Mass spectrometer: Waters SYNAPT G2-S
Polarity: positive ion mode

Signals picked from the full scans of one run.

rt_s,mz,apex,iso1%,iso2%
322,297.876,2.3e2,-,-
326,126.972,2.4e3,-,-
326,193.917,7.6e2,-,-
326,109.969,4.7e2,-,-
326,139.964,3.6e2,-,-
326,116.951,2.6e2,-,-
326,174.937,2.4e2,-,-
326,238.935,2.0e2,-,-
330,172.977,1.1e3,-,-
330,270.907,8.0e2,-,-
330,101.940,5.9e2,-,-
330,209.946,5.0e2,-,-
330,187.126,4.5e2,-,-
330,125.972,4.3e2,-,-
330,169.933,4.3e2,-,-
330,127.978,3.7e2,-,-
330,182.933,3.1e2,-,-
330,201.866,2.4e2,-,-
335,755.364,2.3e3,50,-
335,755.118,2.1e3,139,-
335,213.923,7.3e2,-,-
335,201.887,5.4e2,-,-
335,143.959,5.2e2,-,-
335,331.884,5.0e2,-,-
335,262.857,4.6e2,-,-
335,213.110,4.3e2,-,-
335,206.949,3.5e2,-,-
335,288.862,3.4e2,-,-
338,237.937,6.4e2,-,-
338,291.861,5.7e2,-,-
338,275.889,3.5e2,-,-
343,156.890,1.2e3,-,-
343,149.060,5.8e2,-,-
343,250.955,4.8e2,-,-
346,714.865,2.4e3,-,-
346,241.883,1.1e3,-,-
346,756.121,7.0e2,-,-
346,219.933,4.8e2,-,-
350,331.208,1.8e3,-,-
350,657.357,1.4e3,-,-
350,199.181,8.1e2,-,-
355,648.000,7.4e2,-,-
358,715.196,2.0e3,-,-
358,273.167,1.9e3,-,-
358,215.125,9.7e2,-,-
358,137.964,7.0e2,-,-
372,810.588,2.1e3,-,-
372,125.986,1.3e3,-,-
375,596.297,2.3e3,-,-
379,576.254,2.3e3,-,-
388,185.115,1.6e3,-,-
388,367.021,1.2e3,-,-
393,293.171,1.9e3,-,-
393,788.519,1.7e3,-,-
393,802.532,1.3e3,-,-
396,533.188,2.4e3,-,-
396,233.079,1.9e3,-,-
396,739.506,1.2e3,-,-
396,740.515,1.1e3,-,-
396,103.956,9.4e2,-,-
401,821.872,2.5e3,-,-
405,251.126,2.1e3,-,-
405,494.256,1.7e3,-,-
409,307.151,1.2e3,-,-
409,249.147,1.0e3,-,-
414,289.141,1.7e3,-,-
414,812.514,1.2e3,-,-
414,185.115,7.7e2,-,-
417,315.232,2.4e3,-,-
422,185.097,2.2e3,-,-
422,271.205,1.4e3,-,-
422,215.889,1.2e3,-,-
422,184.886,9.2e2,-,-
426,787.504,1.4e3,-,-
426,257.658,1.2e3,-,-
426,487.265,1.2e3,-,-
431,161.133,2.5e3,-,-
431,462.313,2.1e3,-,-
431,483.298,2.0e3,-,-
431,431.315,1.3e3,-,-
435,425.303,2.5e3,-,-
435,363.178,2.2e3,-,-
435,403.172,2.0e3,-,-
435,189.127,1.5e3,-,-
435,281.225,1.0e3,-,-
438,175.148,2.4e3,-,-
438,483.292,1.9e3,-,-
438,349.198,1.7e3,-,-
438,628.249,1.7e3,-,-
438,347.183,1.6e3,-,-
438,395.237,1.6e3,-,-
438,413.192,1.4e3,-,-
438,191.143,1.2e3,-,-
438,265.194,1.1e3,-,-
443,815.396,2.4e3,87,-
443,194.109,2.3e3,-,-
443,193.100,2.3e3,-,-
443,305.172,2.1e3,-,-
443,275.128,1.8e3,-,-
443,829.859,1.5e3,156,-
